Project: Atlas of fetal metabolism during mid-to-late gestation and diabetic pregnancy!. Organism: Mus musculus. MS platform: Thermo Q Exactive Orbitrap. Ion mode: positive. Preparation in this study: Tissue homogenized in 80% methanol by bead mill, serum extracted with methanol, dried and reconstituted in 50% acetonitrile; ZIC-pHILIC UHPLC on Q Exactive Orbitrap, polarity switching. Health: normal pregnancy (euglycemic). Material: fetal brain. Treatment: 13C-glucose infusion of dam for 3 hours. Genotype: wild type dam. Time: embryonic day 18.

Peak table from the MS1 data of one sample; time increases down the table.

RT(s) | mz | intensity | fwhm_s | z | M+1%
1359 | 122.0064 | 4.7e4 | 284 | 1 | 14
1359 | 291.0679 | 2.0e4 | 241 | - | -
1359 | 136.9497 | 1.9e4 | 284 | - | -
1359 | 96.9577 | 1.7e4 | 281 | - | -
1359 | 239.9637 | 1.5e4 | 256 | - | -
1359 | 304.9362 | 1.1e4 | 267 | - | -
1359 | 261.9454 | 9.8e3 | 267 | - | -
1359 | 312.9995 | 7.6e3 | 256 | - | -
1359 | 195.9738 | 7.5e3 | 270 | - | -
1359 | 284.9874 | 6.1e3 | 249 | - | -
1359 | 268.1032 | 5.8e3 | 224 | - | -
1359 | 267.9760 | 5.5e3 | 196 | - | -
1359 | 195.0049 | 5.1e3 | 217 | - | -
1362 | 120.9723 | 3.9e4 | 284 | - | -
1362 | 162.9288 | 3.8e4 | 284 | - | -
1362 | 212.1316 | 3.8e4 | 31 | - | -
1362 | 275.0903 | 2.1e4 | 216 | - | -
1362 | 163.0326 | 1.6e4 | 288 | - | -
1362 | 290.0339 | 1.6e4 | 262 | - | -
1362 | 356.0051 | 7.6e3 | 252 | - | -
1366 | 257.1528 | 9.7e4 | 198 | - | -
1366 | 212.0751 | 2.8e4 | 20 | - | -
1366 | 124.0969 | 2.5e4 | 816 | - | -
1366 | 274.0563 | 2.1e4 | 276 | - | -
1366 | 212.1114 | 1.8e4 | 33 | - | -
1369 | 212.0142 | 5.8e4 | 30 | - | -
1369 | 212.0865 | 5.1e4 | 61 | - | -
1369 | 212.0810 | 2.1e4 | 142 | - | -
1369 | 212.1158 | 1.7e4 | 30 | - | -
1369 | 394.3519 | 1.5e4 | 24 | - | -
1369 | 126.0526 | 1.1e4 | 23 | - | -
1372 | 432.2373 | 1.5e5 | 24 | 1 | 30
1372 | 212.0908 | 1.4e5 | 17 | - | -
1372 | 415.2107 | 1.0e5 | 20 | 1 | 26
1372 | 212.0840 | 6.2e4 | 166 | - | -
1372 | 284.1961 | 4.4e4 | 174 | 1 | 13
1372 | 351.9365 | 4.3e4 | 287 | - | -
1372 | 346.9811 | 4.0e4 | 269 | - | -
1372 | 339.2636 | 3.4e4 | 20 | - | -
1372 | 318.2996 | 3.3e4 | 20 | - | -
1372 | 304.2477 | 3.3e4 | 24 | - | -
1372 | 212.1031 | 3.2e4 | 269 | - | -
1372 | 315.2523 | 3.0e4 | 20 | - | -
1372 | 374.9024 | 2.7e4 | 290 | - | -
1372 | 418.8923 | 2.5e4 | 34 | - | -
1372 | 378.8997 | 2.0e4 | 290 | - | -
1372 | 212.0526 | 1.9e4 | 58 | - | -
1372 | 373.9442 | 1.7e4 | 276 | - | -
1372 | 438.3780 | 1.6e4 | 24 | - | -
1372 | 350.3256 | 1.5e4 | 24 | - | -
1372 | 306.2996 | 1.5e4 | 16 | - | -
1372 | 286.2735 | 1.4e4 | 20 | - | -
1372 | 482.4042 | 1.3e4 | 27 | - | -
1372 | 460.2686 | 1.2e4 | 13 | - | -
1372 | 327.2270 | 1.1e4 | 13 | - | -
1372 | 221.0167 | 1.1e4 | 41 | - | -
1372 | 380.3360 | 9.6e3 | 13 | - | -
1372 | 242.1748 | 9.2e3 | 34 | - | -
1376 | 278.2110 | 1.6e5 | 20 | 1 | 18
1376 | 149.0232 | 1.6e5 | 23 | 1 | 9
1376 | 290.2684 | 1.5e5 | 24 | 1 | 16
1376 | 295.2375 | 8.5e4 | 20 | 1 | 16
1376 | 205.0858 | 5.2e4 | 23 | - | -
1376 | 330.1693 | 4.8e4 | 23 | 1 | 23
1376 | 209.0686 | 4.6e4 | 41 | - | -
1376 | 258.2423 | 4.5e4 | 20 | - | -
1376 | 272.2580 | 4.3e4 | 17 | - | -
1376 | 447.9134 | 4.1e4 | 17 | - | -
1376 | 222.1486 | 3.8e4 | 20 | - | -
1376 | 332.2787 | 3.5e4 | 20 | - | -
1376 | 288.2528 | 3.4e4 | 24 | - | -
1376 | 200.1643 | 3.4e4 | 27 | - | -
1376 | 449.9109 | 3.4e4 | 17 | - | -
1376 | 406.2217 | 3.3e4 | 24 | - | -
1376 | 244.2266 | 3.0e4 | 20 | - | -
1376 | 300.2891 | 2.9e4 | 17 | - | -
1376 | 375.9367 | 2.8e4 | 27 | - | -
1376 | 267.2061 | 2.7e4 | 20 | - | -
1376 | 214.1798 | 2.6e4 | 27 | - | -
1376 | 430.8869 | 2.6e4 | 17 | - | -
1376 | 330.2169 | 2.4e4 | 20 | - | -
1376 | 353.2656 | 2.4e4 | 13 | - | -
1376 | 432.8846 | 2.4e4 | 17 | - | -
1376 | 381.2967 | 2.3e4 | 17 | - | -
1376 | 258.2059 | 2.3e4 | 24 | - | -
1376 | 445.9168 | 2.2e4 | 13 | - | -
1376 | 166.0862 | 2.2e4 | 27 | - | -
1376 | 293.2217 | 2.1e4 | 24 | - | -
1376 | 162.1123 | 2.1e4 | 27 | - | -
1376 | 161.0960 | 2.0e4 | 24 | - | -
1376 | 452.8803 | 2.0e4 | 27 | - | -
1376 | 376.3415 | 2.0e4 | 17 | - | -
1376 | 246.1960 | 1.9e4 | 20 | - | -
1376 | 310.2006 | 1.9e4 | 20 | - | -
1376 | 262.2373 | 1.8e4 | 24 | - | -
1376 | 313.1896 | 1.8e4 | 24 | - | -
1376 | 316.1877 | 1.8e4 | 16 | - | -
1376 | 428.8902 | 1.7e4 | 13 | - | -
1376 | 255.2316 | 1.7e4 | 20 | - | -
1376 | 249.1850 | 1.7e4 | 20 | - | -
1376 | 348.3101 | 1.6e4 | 13 | - | -
1376 | 316.2839 | 1.6e4 | 20 | - | -
1376 | 230.2110 | 1.6e4 | 16 | - | -
1376 | 227.2001 | 1.5e4 | 20 | - | -
1376 | 428.2748 | 1.5e4 | 27 | - | -
1376 | 331.0015 | 1.5e4 | 27 | - | -
1376 | 257.2215 | 1.3e4 | 24 | - | -
1376 | 201.1848 | 1.3e4 | 20 | - | -
1376 | 91.0541 | 1.3e4 | 23 | - | -
1376 | 91.0547 | 1.3e4 | 20 | - | -
1376 | 299.2575 | 1.3e4 | 16 | - | -
1376 | 336.1799 | 1.3e4 | 30 | - | -
1376 | 311.9441 | 1.2e4 | 145 | - | -
1376 | 315.1488 | 1.2e4 | 27 | - | -
1376 | 268.1902 | 1.2e4 | 20 | - | -
1376 | 236.1639 | 1.1e4 | 13 | - | -
1376 | 146.1174 | 1.1e4 | 37 | - | -
1376 | 294.2058 | 1.1e4 | 20 | - | -
1376 | 223.1688 | 1.0e4 | 17 | - | -
1376 | 256.9830 | 1.0e4 | 287 | - | -
1376 | 242.2110 | 1.0e4 | 20 | - | -
1376 | 204.1595 | 9.5e3 | 38 | - | -
1376 | 388.2109 | 9.1e3 | 13 | - | -
1376 | 283.2626 | 9.1e3 | 16 | - | -
1376 | 232.1904 | 8.6e3 | 13 | - | -
1376 | 271.2264 | 8.0e3 | 20 | - | -
1379 | 238.1798 | 1.0e5 | 20 | 1 | 16
1379 | 117.0701 | 9.5e4 | 23 | 1 | 8
1379 | 158.1538 | 8.9e4 | 20 | - | -
1379 | 250.1798 | 7.9e4 | 20 | 1 | 17
1379 | 228.2319 | 6.7e4 | 20 | - | -
1379 | 200.2008 | 5.7e4 | 20 | - | -
1379 | 224.2006 | 5.7e4 | 17 | - | -
1379 | 172.1694 | 5.3e4 | 20 | - | -
1379 | 212.1053 | 4.4e4 | 350 | - | -
1379 | 210.1852 | 4.1e4 | 20 | - | -
1379 | 220.1693 | 3.9e4 | 17 | - | -
1379 | 186.1851 | 3.5e4 | 20 | - | -
1379 | 231.1160 | 3.4e4 | 23 | - | -
1379 | 405.1988 | 3.2e4 | 27 | - | -
1379 | 256.0585 | 3.1e4 | 72 | - | -
1379 | 225.1957 | 2.8e4 | 20 | - | -
1379 | 423.2482 | 2.5e4 | 24 | - | -
1379 | 214.2163 | 2.5e4 | 17 | - | -
1379 | 234.1850 | 2.1e4 | 23 | - | -
1379 | 370.2329 | 2.1e4 | 27 | - | -
1379 | 216.1956 | 2.1e4 | 23 | - | -
1379 | 144.1382 | 2.1e4 | 20 | - | -
1379 | 198.1852 | 2.1e4 | 20 | - | -
1379 | 251.1751 | 2.0e4 | 17 | - | -
1379 | 177.1272 | 1.9e4 | 23 | - | -
1379 | 297.1592 | 1.9e4 | 23 | - | -
1379 | 353.2063 | 1.8e4 | 27 | - | -
1379 | 370.9812 | 1.8e4 | 41 | - | -
1379 | 261.1591 | 1.8e4 | 23 | - | -
1379 | 211.1692 | 1.7e4 | 23 | - | -
1379 | 384.2203 | 1.7e4 | 27 | - | -
1379 | 156.1382 | 1.7e4 | 23 | - | -
1379 | 174.1487 | 1.7e4 | 23 | - | -
1379 | 226.1796 | 1.7e4 | 23 | - | -
1379 | 241.0854 | 1.7e4 | 20 | - | -
1379 | 219.0987 | 1.6e4 | 16 | - | -
1379 | 256.2265 | 1.6e4 | 20 | - | -
1379 | 201.1594 | 1.6e4 | 27 | - | -
1379 | 222.1848 | 1.5e4 | 17 | - | -
1379 | 318.9382 | 1.5e4 | 37 | - | -
1379 | 173.1283 | 1.5e4 | 198 | - | -
1379 | 327.0774 | 1.4e4 | 13 | - | -
1379 | 680.4790 | 1.3e4 | 17 | - | -
1379 | 545.9981 | 1.2e4 | 27 | - | -
1379 | 335.1568 | 1.2e4 | 23 | - | -
1379 | 336.3254 | 1.2e4 | 13 | - | -
1379 | 263.2114 | 1.2e4 | 13 | - | -
1379 | 265.1907 | 1.1e4 | 17 | - | -
1379 | 119.0857 | 1.1e4 | 31 | - | -
1379 | 541.0426 | 1.1e4 | 34 | - | -
1379 | 264.1954 | 1.0e4 | 13 | - | -
1379 | 208.1694 | 1.0e4 | 13 | - | -
1379 | 170.1538 | 1.0e4 | 27 | - | -
1379 | 188.1645 | 9.7e3 | 17 | - | -
1379 | 163.0752 | 9.6e3 | 27 | - | -
1379 | 241.2161 | 9.3e3 | 13 | - | -
1379 | 243.1375 | 9.2e3 | 17 | - | -
1379 | 149.0596 | 9.0e3 | 31 | - | -
1379 | 193.1699 | 8.9e3 | 13 | - | -
1379 | 270.2788 | 8.7e3 | 13 | - | -
1379 | 225.1846 | 8.7e3 | 13 | - | -
1379 | 166.1226 | 8.5e3 | 20 | - | -
1379 | 166.9748 | 8.4e3 | 166 | - | -
1382 | 249.1957 | 1.5e5 | 17 | 1 | 18
1382 | 256.2631 | 1.0e5 | 17 | 1 | 16
1382 | 338.3409 | 7.7e4 | 20 | 1 | 22
1382 | 151.0865 | 3.3e4 | 23 | - | -
1382 | 181.1333 | 3.2e4 | 23 | - | -
1382 | 180.1017 | 3.2e4 | 23 | - | -
1382 | 433.3561 | 2.3e4 | 20 | - | -
1382 | 400.8866 | 2.2e4 | 52 | - | -
1382 | 226.1221 | 1.9e4 | 14 | - | -
1382 | 223.1802 | 1.7e4 | 17 | - | -
1382 | 284.2942 | 1.7e4 | 20 | - | -
1382 | 165.1022 | 1.6e4 | 23 | - | -
1382 | 194.1537 | 1.4e4 | 20 | - | -
1382 | 154.1225 | 1.3e4 | 30 | - | -
1382 | 230.1173 | 1.2e4 | 27 | - | -
1382 | 147.0802 | 1.1e4 | 17 | - | -
1382 | 168.1381 | 8.7e3 | 183 | - | -
1386 | 220.1328 | 1.0e5 | 20 | 1 | 16
1386 | 169.1334 | 7.6e4 | 27 | - | -
1386 | 190.9571 | 4.6e4 | 24 | - | -
1386 | 188.9575 | 4.5e4 | 24 | - | -
1386 | 236.2006 | 2.7e4 | 17 | - | -
1386 | 396.9148 | 1.9e4 | 103 | - | -
1386 | 162.0912 | 1.8e4 | 20 | - | -
1386 | 245.2009 | 1.6e4 | 14 | - | -
1386 | 313.9825 | 1.6e4 | 95 | - | -
1386 | 219.0472 | 1.6e4 | 13 | - | -
1386 | 136.0756 | 1.3e4 | 34 | - | -
1386 | 150.0912 | 1.0e4 | 17 | - | -
1386 | 250.1909 | 9.4e3 | 21 | - | -
1386 | 136.1119 | 8.8e3 | 39 | - | -
1389 | 202.1225 | 9.2e4 | 17 | 1 | 12
1389 | 158.0963 | 2.7e4 | 21 | - | -
1389 | 195.1854 | 2.6e4 | 17 | - | -
1389 | 181.1697 | 2.6e4 | 17 | - | -
1389 | 132.0767 | 2.4e4 | 93 | - | -
1389 | 226.1588 | 1.8e4 | 14 | - | -
1389 | 139.1228 | 1.4e4 | 17 | - | -
1389 | 614.5705 | 1.1e4 | 39 | - | -
1389 | 125.1074 | 1.0e4 | 14 | - | -
1389 | 179.1177 | 9.6e3 | 38 | - | -
1389 | 313.3204 | 9.2e3 | 18 | - | -
1389 | 186.9522 | 8.1e3 | 198 | - | -
1392 | 122.0601 | 8.5e4 | 28 | 1 | 6
1392 | 218.2110 | 8.2e4 | 21 | - | -
1392 | 147.0762 | 2.4e4 | 111 | - | -
1392 | 138.0661 | 2.3e4 | 45 | - | -
1392 | 308.0902 | 1.9e4 | 64 | - | -
1392 | 184.1694 | 1.8e4 | 38 | - | -
1392 | 198.0911 | 1.7e4 | 14 | - | -
1392 | 144.0806 | 1.7e4 | 21 | - | -
1392 | 195.1129 | 1.3e4 | 28 | - | -
1392 | 219.1488 | 1.1e4 | 61 | - | -
1392 | 285.2894 | 7.1e3 | 18 | - | -
1396 | 198.0548 | 8.7e3 | 21 | - | -
1400 | 147.0551 | 5.7e3 | 18 | - | -
1403 | 171.1713 | 9.7e3 | 71 | - | -
1403 | 171.0885 | 8.6e3 | 39 | - | -
1407 | 392.9589 | 4.8e3 | 112 | - | -
1407 | 196.1175 | 4.3e3 | 32 | - | -
1407 | 134.0447 | 4.1e3 | 29 | - | -
1407 | 217.0816 | 3.7e3 | 36 | - | -
1407 | 123.1169 | 3.5e3 | 18 | - | -
1410 | 212.0118 | 3.8e4 | 40 | - | -
1410 | 184.0729 | 1.0e4 | 108 | - | -
1410 | 642.6012 | 7.9e3 | 50 | - | -
1410 | 270.3146 | 7.4e3 | 40 | - | -
1410 | 239.0408 | 4.0e3 | 47 | - | -
1414 | 151.0322 | 6.3e3 | 18 | - | -
1414 | 298.3460 | 6.2e3 | 36 | - | -
1418 | 181.9968 | 6.9e3 | 138 | - | -
1418 | 164.9704 | 6.6e3 | 184 | - | -
1418 | 390.9629 | 5.6e3 | 131 | - | -
1418 | 213.1954 | 4.3e3 | 51 | - | -
1418 | 361.2112 | 3.6e3 | 80 | - | -
1418 | 149.0636 | 3.6e3 | 25 | - | -
1421 | 242.2836 | 2.6e4 | 47 | 1 | 16
1421 | 214.2524 | 1.8e4 | 68 | - | -
1421 | 196.0126 | 8.9e3 | 181 | - | -
1421 | 169.0016 | 7.9e3 | 181 | - | -
1421 | 198.0078 | 3.9e3 | 69 | - | -
1421 | 148.0795 | 3.7e3 | 40 | - | -
1421 | 215.1385 | 3.7e3 | 32 | - | -
1425 | 178.9859 | 2.9e4 | 187 | - | -
1425 | 391.9595 | 2.0e4 | 183 | - | -
1425 | 212.0588 | 2.0e4 | 11 | - | -
1425 | 194.9970 | 1.9e4 | 181 | - | -
1425 | 180.9814 | 1.1e4 | 145 | - | -
1428 | 167.1469 | 4.1e3 | 25 | - | -
1428 | 126.0220 | 3.9e3 | 58 | - | -
1428 | 212.0242 | 3.7e3 | 25 | - | -
1432 | 210.0280 | 7.8e3 | 188 | - | -
1432 | 513.9440 | 5.0e3 | 91 | - | -
1432 | 495.9332 | 4.7e3 | 116 | - | -
1436 | 202.9632 | 4.3e3 | 83 | - | -
1436 | 243.1948 | 3.7e3 | 80 | - | -
1436 | 91.0547 | 3.6e3 | 22 | - | -
1439 | 193.0016 | 4.9e4 | 170 | - | -
1439 | 171.1047 | 4.6e3 | 76 | - | -
1446 | 244.2627 | 5.3e3 | 33 | - | -
1446 | 226.0974 | 3.7e3 | 33 | - | -
1450 | 207.0173 | 6.4e3 | 159 | - | -
1454 | 212.0716 | 7.8e3 | 69 | - | -
1454 | 215.2111 | 3.5e3 | 33 | - | -
1461 | 196.1176 | 3.6e3 | 22 | - | -
1461 | 229.1263 | 3.4e3 | 29 | - | -
1472 | 239.2367 | 4.6e3 | 84 | - | -
1472 | 364.3411 | 3.4e3 | 29 | - | -
1476 | 212.1042 | 1.6e4 | 76 | - | -
1476 | 214.9832 | 7.1e3 | 276 | - | -
1476 | 209.1532 | 4.6e3 | 73 | - | -
1476 | 164.1360 | 4.2e3 | 83 | - | -
1476 | 226.1220 | 3.4e3 | 25 | - | -
1479 | 82.0531 | 4.1e3 | 47 | - | -
1479 | 170.0810 | 3.7e3 | 40 | - | -
1479 | 208.1078 | 3.5e3 | 14 | - | -
1483 | 220.1771 | 5.0e3 | 134 | - | -
1483 | 370.1849 | 4.4e3 | 105 | - | -
1487 | 212.0139 | 2.8e4 | 62 | - | -
1487 | 239.1283 | 4.8e3 | 102 | - | -
1487 | 225.1839 | 4.0e3 | 80 | - | -
1487 | 123.1168 | 3.4e3 | 58 | - | -
1490 | 316.2836 | 3.9e3 | 109 | - | -
1490 | 120.0808 | 3.4e3 | 36 | - | -
1494 | 422.1838 | 3.9e3 | 36 | - | -
1498 | 258.2784 | 4.9e3 | 69 | - | -
1498 | 198.1487 | 3.8e3 | 80 | - | -
1498 | 347.1955 | 3.7e3 | 47 | - | -
1505 | 212.0110 | 2.7e4 | 48 | - | -
1505 | 171.1203 | 5.8e3 | 25 | - | -
1505 | 180.1128 | 3.7e3 | 84 | - | -
1508 | 196.1176 | 3.5e3 | 51 | - | -
1512 | 366.2095 | 4.3e3 | 240 | - | -
1516 | 230.2473 | 6.3e4 | 44 | 1 | 14
1516 | 91.0546 | 4.4e3 | 83 | - | -
1523 | 304.2990 | 1.5e4 | 51 | - | -
1523 | 171.1200 | 7.4e3 | 25 | - | -
1523 | 194.1538 | 6.6e3 | 80 | - | -
1523 | 171.1063 | 6.3e3 | 66 | - | -
1523 | 280.1535 | 4.1e3 | 123 | - | -
1527 | 181.1220 | 4.8e3 | 262 | - | -
1527 | 287.2208 | 4.0e3 | 165 | - | -
1530 | 179.1064 | 4.5e3 | 148 | - | -
1530 | 178.1152 | 3.9e3 | 156 | - | -
1534 | 204.0861 | 4.2e3 | 58 | - | -
1534 | 205.1079 | 3.7e3 | 36 | - | -
1538 | 171.1703 | 1.2e4 | 50 | - | -
1538 | 265.1656 | 4.4e3 | 131 | - | -
1538 | 254.1492 | 3.7e3 | 50 | - | -
1538 | 347.1953 | 3.6e3 | 61 | - | -
1541 | 212.1309 | 2.9e4 | 39 | - | -
1541 | 171.1051 | 6.7e3 | 148 | - | -
1541 | 468.3880 | 3.9e3 | 201 | - | -
1541 | 364.3408 | 3.9e3 | 29 | - | -
1541 | 154.1223 | 3.7e3 | 50 | - | -
1544 | 202.2161 | 2.7e4 | 39 | - | -
1544 | 228.2680 | 8.9e3 | 76 | - | -
1544 | 148.0965 | 4.2e3 | 72 | - | -
1544 | 238.1992 | 4.0e3 | 32 | - | -
1544 | 243.1947 | 3.9e3 | 64 | - | -
1544 | 208.9343 | 3.7e3 | 46 | - | -
1548 | 171.1200 | 7.3e3 | 39 | - | -
1548 | 242.2832 | 4.3e3 | 39 | - | -
1548 | 194.1288 | 4.2e3 | 46 | - | -
1548 | 247.2261 | 4.0e3 | 65 | - | -
1548 | 327.1693 | 3.4e3 | 32 | - | -
1552 | 212.0157 | 1.8e4 | 25 | - | -
1552 | 380.3358 | 3.9e3 | 105 | - | -
1552 | 145.9853 | 3.9e3 | 43 | - | -
1552 | 201.1481 | 3.8e3 | 50 | - | -
1559 | 239.0404 | 4.4e3 | 90 | - | -
1559 | 225.1841 | 4.3e3 | 43 | - | -
1559 | 140.0704 | 4.2e3 | 146 | - | -
1559 | 240.1225 | 3.8e3 | 127 | - | -
1559 | 231.1584 | 3.6e3 | 108 | - | -
1562 | 212.0602 | 4.0e4 | 25 | - | -
1562 | 171.1052 | 6.8e3 | 57 | - | -
1562 | 257.2212 | 4.5e3 | 148 | - | -
1562 | 316.2835 | 3.9e3 | 75 | - | -
1566 | 212.0126 | 4.1e4 | 68 | - | -
1566 | 104.0428 | 4.8e3 | 39 | - | -
1570 | 171.0529 | 1.1e4 | 129 | - | -
1570 | 214.2524 | 5.0e3 | 143 | - | -
1570 | 242.1746 | 4.6e3 | 194 | - | -
1573 | 268.1032 | 4.3e3 | 39 | - | -
1573 | 294.1325 | 3.7e3 | 21 | - | -
1577 | 200.2369 | 8.6e3 | 97 | - | -
1577 | 219.1949 | 4.5e3 | 173 | - | -
1577 | 227.1634 | 4.4e3 | 169 | - | -
1577 | 309.1800 | 4.2e3 | 152 | - | -
1580 | 213.1953 | 7.4e3 | 89 | - | -
1580 | 171.1201 | 7.4e3 | 21 | - | -
1580 | 460.0335 | 3.6e3 | 67 | - | -
1580 | 241.1790 | 3.6e3 | 71 | - | -
1584 | 158.1901 | 2.9e4 | 67 | - | -
1584 | 239.2367 | 5.7e3 | 103 | - | -
1584 | 214.2163 | 5.2e3 | 46 | - | -
1584 | 117.0911 | 4.7e3 | 269 | - | -
1584 | 331.1853 | 4.6e3 | 162 | - | -
1584 | 251.1269 | 3.9e3 | 202 | - | -
1584 | 462.1449 | 3.7e3 | 36 | - | -
1587 | 174.1849 | 6.2e3 | 46 | - | -
1587 | 155.0812 | 4.2e3 | 75 | - | -
1587 | 199.0965 | 3.9e3 | 82 | - | -
1591 | 212.0532 | 9.3e3 | 68 | - | -
1591 | 167.1469 | 4.0e3 | 156 | - | -
1591 | 324.1434 | 3.7e3 | 21 | - | -
1591 | 204.0862 | 3.6e3 | 46 | - | -
1594 | 212.1747 | 3.8e4 | 14 | - | -
1594 | 171.1047 | 5.7e3 | 117 | - | -
1594 | 211.1436 | 4.7e3 | 236 | - | -
